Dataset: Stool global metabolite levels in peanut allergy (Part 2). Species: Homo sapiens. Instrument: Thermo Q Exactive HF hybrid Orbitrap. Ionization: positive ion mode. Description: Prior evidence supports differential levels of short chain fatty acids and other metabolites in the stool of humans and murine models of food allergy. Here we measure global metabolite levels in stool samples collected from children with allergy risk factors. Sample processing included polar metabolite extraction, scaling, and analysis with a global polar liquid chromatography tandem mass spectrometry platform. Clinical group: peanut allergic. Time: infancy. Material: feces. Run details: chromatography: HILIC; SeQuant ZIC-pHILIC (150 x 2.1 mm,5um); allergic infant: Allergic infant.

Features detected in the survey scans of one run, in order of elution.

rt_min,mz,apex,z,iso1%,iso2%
7.06,165.581,1.0e5,-,-,-
7.06,214.090,1.0e5,-,-,-
7.09,407.223,7.8e5,1,21,-
7.09,171.113,5.7e5,-,-,-
7.09,300.340,4.4e5,-,-,-
7.09,351.138,3.8e5,1,25,-
7.09,152.129,2.6e5,-,-,-
7.09,316.101,2.5e5,-,-,-
7.09,276.146,2.2e5,-,-,-
7.09,107.050,2.2e5,-,-,-
7.09,316.139,1.8e5,-,-,-
7.09,356.097,1.7e5,-,-,-
7.09,294.117,1.7e5,-,-,-
7.09,160.061,1.6e5,-,-,-
7.09,192.087,1.6e5,-,-,-
7.09,185.111,1.6e5,-,-,-
7.09,72.082,1.6e5,-,-,-
7.09,317.169,1.5e5,-,-,-
7.09,241.117,1.3e5,-,-,-
7.09,331.165,1.1e5,-,-,-
7.09,204.122,1.1e5,-,-,-
7.09,245.151,1.0e5,-,-,-
7.12,407.219,8.0e5,1,21,-
7.12,351.142,3.5e5,1,27,-
7.12,334.115,2.3e5,-,-,-
7.12,445.216,1.9e5,1,47,-
7.12,117.055,1.8e5,-,-,-
7.12,262.665,1.6e5,2,37,-
7.12,499.191,1.6e5,1,20,-
7.12,147.066,1.5e5,-,-,-
7.12,159.114,1.5e5,-,-,-
7.12,166.051,1.4e5,-,-,-
7.12,356.094,1.4e5,-,-,-
7.12,303.123,1.3e5,-,-,-
7.12,232.117,1.3e5,-,-,-
7.12,166.597,1.3e5,-,-,-
7.12,211.107,1.1e5,-,-,-
7.12,245.149,1.0e5,-,-,-
7.12,167.051,1.0e5,-,-,-
7.14,114.056,4.9e5,-,-,-
